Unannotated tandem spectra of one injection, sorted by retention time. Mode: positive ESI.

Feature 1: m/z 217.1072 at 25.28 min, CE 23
110.986=1780 155.070=3091 217.108=9999

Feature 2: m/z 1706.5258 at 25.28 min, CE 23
202.089=9999 257.598=5610 313.194=6401 322.252=5722
353.800=6020 541.101=5532 908.209=6620

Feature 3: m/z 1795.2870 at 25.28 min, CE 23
162.068=5649 202.066=9999 315.931=6591 394.034=7655
932.429=6454 1022.227=6874 1248.356=6542

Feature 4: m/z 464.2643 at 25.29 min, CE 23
77.008=9633 102.988=9745 122.012=9208 135.010=8529
308.839=9984 431.694=9999 450.057=9232

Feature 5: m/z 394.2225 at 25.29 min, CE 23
50.806=8844 55.132=8923 55.599=9048 56.345=8080
59.221=9999 72.136=8799 92.772=9286 101.473=9342
152.999=9269 199.312=8521 240.383=9371

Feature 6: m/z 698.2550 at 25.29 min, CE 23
76.944=3798 78.009=3632 122.857=3862 221.085=6410
239.095=9999 282.819=4040 288.859=3598 295.103=8276
310.938=3889 321.050=3628 369.122=5078 495.557=4318
508.311=3769 528.161=4360 544.977=4187 575.566=3789

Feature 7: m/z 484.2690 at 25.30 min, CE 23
73.057=2922 74.965=2744 81.097=2776 173.000=3222
189.813=2981 310.161=2978 321.706=2683 384.242=2614
384.752=2966 406.144=2707 424.393=2912 484.275=9999

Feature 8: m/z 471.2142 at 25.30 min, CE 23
83.944=2575 347.660=2497 356.841=2583 471.214=9999

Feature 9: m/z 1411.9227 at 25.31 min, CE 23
207.872=7206 338.182=8110 737.767=9999 1002.647=9193

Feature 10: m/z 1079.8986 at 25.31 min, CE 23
124.795=8310 126.531=8310 180.366=8173 224.984=8734
254.801=9999 307.511=8437 400.005=9164 487.622=9208

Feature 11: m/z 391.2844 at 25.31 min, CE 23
79.959=5903 202.065=9999 205.836=7123 232.953=5966
259.852=6298

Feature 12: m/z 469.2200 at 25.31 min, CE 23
50.913=1815 193.948=2257 203.085=9442 469.218=9999

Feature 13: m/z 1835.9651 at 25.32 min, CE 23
165.191=7382 186.607=7963 284.607=8442 376.511=8197
1520.379=9999 1768.128=8910

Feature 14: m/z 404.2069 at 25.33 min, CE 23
64.938=9662 70.925=7328 70.928=7563 119.928=7489
130.873=8588 158.066=9272 200.175=9999 237.138=7953
340.932=8183

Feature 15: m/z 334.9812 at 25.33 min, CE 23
100.071=6928 103.984=6572 148.834=6464 155.019=6991
205.024=9999

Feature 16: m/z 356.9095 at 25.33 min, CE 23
57.166=9999 64.222=8556 75.638=8334 90.638=9070
91.058=7692 124.560=8837 183.264=9140 203.464=7920
212.272=7791 247.711=8632 255.377=8223

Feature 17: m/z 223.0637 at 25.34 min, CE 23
62.987=1329 214.070=1231 223.064=9999

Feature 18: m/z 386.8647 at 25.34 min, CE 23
51.485=8647 52.409=9979 52.959=7426 66.418=9276
75.443=9999 159.054=8139 355.802=9257

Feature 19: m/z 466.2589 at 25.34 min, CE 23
52.061=9999 56.031=7763 85.018=7914 125.992=9745
143.907=9208 279.278=8036 306.242=7856

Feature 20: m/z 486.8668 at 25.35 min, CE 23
88.066=9999 116.072=9272 157.867=8637 198.993=8095

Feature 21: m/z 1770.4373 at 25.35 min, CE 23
169.352=6879 201.072=8105 235.208=7797 356.426=8500
614.875=7592 952.861=8339 1141.229=8852 1227.174=8783
1504.597=9999

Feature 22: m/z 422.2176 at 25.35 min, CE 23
75.104=8442 108.106=8627 174.968=9809 319.862=9999

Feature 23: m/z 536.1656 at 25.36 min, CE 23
66.911=2302 139.042=2231 158.148=2427 188.094=2355
202.066=3794 261.279=2820 267.772=2263 281.052=4792
299.061=9999 359.688=2505 503.106=3786

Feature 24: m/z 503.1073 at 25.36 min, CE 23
82.087=2196 149.045=2734 167.055=3442 171.804=2170
281.050=3957 299.062=9999 379.148=2235 415.036=7074
485.652=2705

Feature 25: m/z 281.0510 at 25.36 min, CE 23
172.838=3764 225.215=3767 233.102=3542 247.141=4052
281.051=9999

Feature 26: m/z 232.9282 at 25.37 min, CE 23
53.028=8573 53.970=7846 62.997=8837 173.203=9999
187.092=9082 199.203=8749

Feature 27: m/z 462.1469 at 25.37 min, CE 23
95.991=7690 97.943=7338 123.839=9999 169.891=9018
392.467=8442 420.488=9413 441.443=9525

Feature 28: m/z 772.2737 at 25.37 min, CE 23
80.948=9237 107.967=9999 111.013=7319 369.123=9506
670.171=8744

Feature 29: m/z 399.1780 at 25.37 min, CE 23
100.914=211 109.027=217 184.809=235 193.805=258
399.178=9999

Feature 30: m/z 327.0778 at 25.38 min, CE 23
51.059=2922 140.867=3230 327.078=9999

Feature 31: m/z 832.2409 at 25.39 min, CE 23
107.967=947 134.922=610 167.056=908 204.900=702
239.094=1237 281.051=1028 299.063=2251 341.231=640
355.070=9999 383.002=662 415.037=1113 429.090=1532
585.634=728

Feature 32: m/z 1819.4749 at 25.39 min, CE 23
175.405=8749 237.099=7436 371.827=8627 412.893=9999
468.646=8520 538.338=8935 597.617=7704 754.326=9423

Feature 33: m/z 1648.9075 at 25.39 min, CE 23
163.260=8119 227.243=7870 230.456=9462 250.564=8510
264.755=9999 470.318=7529 588.780=9208 622.337=8378
646.042=8300 656.815=8061 1335.709=8617

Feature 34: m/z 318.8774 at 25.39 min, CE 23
64.188=9325 70.299=9755 76.532=8236 91.975=8593
101.489=8783 106.781=9765 120.651=9066 163.663=9999
214.482=8593 222.507=9628 251.121=8378 257.747=8857

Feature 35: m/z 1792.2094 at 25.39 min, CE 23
159.360=7968 183.720=8593 277.759=9608 300.231=8608
414.827=8080 533.021=8573 1500.028=9999

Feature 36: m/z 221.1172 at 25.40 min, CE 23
73.889=604 90.977=2527 221.117=9999

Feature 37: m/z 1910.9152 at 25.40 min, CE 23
150.593=8671 167.410=8539 186.475=8896 244.019=8983
298.085=9999 438.189=8822 445.408=9003 463.008=8695
466.151=9296 633.214=8041 945.404=9042 1289.104=9106
1690.574=9804

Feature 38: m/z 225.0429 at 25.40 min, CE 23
91.070=3485 129.053=3498 225.043=9999

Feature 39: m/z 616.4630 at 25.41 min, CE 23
107.032=9999 121.929=9257 146.172=9145 164.187=8315
188.244=7514 325.026=8017 522.017=8417

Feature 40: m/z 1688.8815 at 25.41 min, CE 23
155.072=8217 165.068=7997 261.890=8832 407.906=8788
736.558=8119 857.570=9979 923.301=9779 1274.229=8842
1394.302=9042 1455.816=9999 1547.418=9608 1584.575=8442
1659.186=8393

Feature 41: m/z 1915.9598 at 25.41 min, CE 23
221.041=8539 498.517=9999 1151.721=8725 1186.758=8505
1773.601=8832

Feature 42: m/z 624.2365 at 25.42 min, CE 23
103.034=4953 171.186=5927 202.066=8837 202.089=9999
244.759=5463 369.123=7958

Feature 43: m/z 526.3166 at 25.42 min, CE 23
99.045=8393 190.794=9081 320.886=9569 470.700=9999

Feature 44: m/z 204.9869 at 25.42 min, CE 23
71.979=952 88.978=2036 145.040=976 195.235=1004
202.089=2184 204.987=9999

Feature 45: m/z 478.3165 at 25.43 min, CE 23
86.008=7651 119.005=7817 119.013=7538 133.946=9999
143.819=8134 143.995=7314

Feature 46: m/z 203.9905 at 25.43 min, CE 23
103.999=1120 141.991=1210 156.841=1297 157.825=1326
203.991=9999

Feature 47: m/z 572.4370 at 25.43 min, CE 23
80.311=8744 88.402=9286 117.352=9999 128.303=9711
133.086=9355 154.107=9447 163.688=8671 164.261=9306
177.650=9257 179.465=8193

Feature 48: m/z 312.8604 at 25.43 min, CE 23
88.000=1410 139.168=1435 182.902=9999 202.089=3071
299.062=1749 312.861=4050

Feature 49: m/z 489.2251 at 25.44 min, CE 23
177.829=661 302.126=727 376.052=782 418.997=625
430.159=693 489.225=9999

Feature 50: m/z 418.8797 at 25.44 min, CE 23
53.458=7856 53.712=7704 54.149=8232 61.785=7919
69.746=6913 74.955=7114 77.054=9999 109.528=7338
173.402=7509 231.615=8002 313.762=8363

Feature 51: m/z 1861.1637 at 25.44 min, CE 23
201.543=9228 462.989=7348 470.201=7685 505.240=8603
574.597=7812 833.944=9999 1295.176=8017

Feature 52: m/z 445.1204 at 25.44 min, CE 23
85.889=4802 108.950=5634 219.101=4792 227.828=4516
237.248=4126 262.927=4377 322.986=5483 359.030=9999

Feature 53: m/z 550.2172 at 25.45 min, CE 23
94.946=9999 244.094=9525 285.743=8061 305.949=7748
336.918=8349

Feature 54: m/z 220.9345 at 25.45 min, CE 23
57.950=2030 90.977=9999 146.949=1942

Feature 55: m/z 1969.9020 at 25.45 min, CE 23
201.960=8197 209.631=9452 311.756=8686 485.560=8651
535.335=8515 747.267=9564 859.131=8900 1873.539=9999

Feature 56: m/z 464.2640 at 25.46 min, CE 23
105.124=7406 115.951=7738 119.058=8090 199.850=7045
235.159=8905 236.211=9999

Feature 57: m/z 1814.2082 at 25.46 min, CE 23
281.460=9223 284.897=9096 1504.592=9999

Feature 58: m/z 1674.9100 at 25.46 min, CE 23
153.094=6596 202.066=9999 466.629=6860

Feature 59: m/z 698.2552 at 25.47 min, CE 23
99.952=5375 132.158=4909 202.089=9965 221.085=9311
225.043=6391 239.095=6371 260.757=5517 266.075=5468
295.103=9999 307.358=6142 308.065=5663 369.122=7070

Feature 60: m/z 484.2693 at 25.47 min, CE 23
76.940=5273 91.875=5009 264.042=4958 283.931=4919
335.654=4677 339.320=5366 355.877=4909 364.179=5307
484.275=9999

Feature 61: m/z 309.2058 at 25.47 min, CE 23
73.022=8446 88.978=9999 199.961=8905 230.755=8012

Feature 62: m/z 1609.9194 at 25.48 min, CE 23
163.323=8090 250.592=8305 336.316=8813 356.080=7909
374.330=8808 889.667=9003 1118.997=9999 1417.756=8466

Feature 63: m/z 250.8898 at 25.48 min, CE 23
135.081=9999

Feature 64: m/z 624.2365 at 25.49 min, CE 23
69.713=7753 80.539=7729 81.618=8027 101.983=8036
103.261=8549 393.925=9999 464.063=7104

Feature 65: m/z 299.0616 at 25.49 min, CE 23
73.449=9481 77.326=9999 83.900=8516 92.802=9717

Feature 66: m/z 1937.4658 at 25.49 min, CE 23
346.802=7885 552.262=9999 568.633=9003 639.606=7880

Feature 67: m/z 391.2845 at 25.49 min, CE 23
160.158=6537 181.016=9999 184.152=7792 185.083=6391
287.833=7592

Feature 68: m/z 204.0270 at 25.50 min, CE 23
72.877=1466 98.067=1453 105.062=1519 204.027=9999

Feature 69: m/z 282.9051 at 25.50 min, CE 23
60.092=9387 104.043=9535 128.152=9999 169.115=8121
269.179=8445

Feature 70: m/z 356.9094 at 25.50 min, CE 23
76.021=8650 119.151=9346 154.924=9999 160.994=8573
174.851=9097 216.125=7959 251.800=9329 287.006=9973

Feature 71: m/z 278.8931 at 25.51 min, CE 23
53.900=8452 57.915=8668 78.929=8507 246.122=9999
277.237=8838

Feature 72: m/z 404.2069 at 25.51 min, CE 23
71.041=8603 133.972=8583 212.760=7529 284.867=9999
288.851=8432 359.901=8041 363.812=9726

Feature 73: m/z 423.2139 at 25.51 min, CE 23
131.064=873 141.020=831 143.013=748 180.811=809
423.213=9999

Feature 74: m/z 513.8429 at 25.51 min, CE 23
130.098=9076 145.173=9106 196.156=9242 200.935=8217
440.215=9999

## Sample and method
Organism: Homo sapiens
Acquired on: Thermo Orbitrap Exploris 240
Preparation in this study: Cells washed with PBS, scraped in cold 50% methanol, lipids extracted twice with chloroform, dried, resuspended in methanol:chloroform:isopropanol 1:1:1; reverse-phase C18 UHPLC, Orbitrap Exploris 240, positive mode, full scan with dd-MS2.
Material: cultured fibroblast cells
Treatment: HCMV infection (TB40/E-GFP)
Strain: HFF-hTERT fibroblasts
Time: 24 hours post infection
Sample: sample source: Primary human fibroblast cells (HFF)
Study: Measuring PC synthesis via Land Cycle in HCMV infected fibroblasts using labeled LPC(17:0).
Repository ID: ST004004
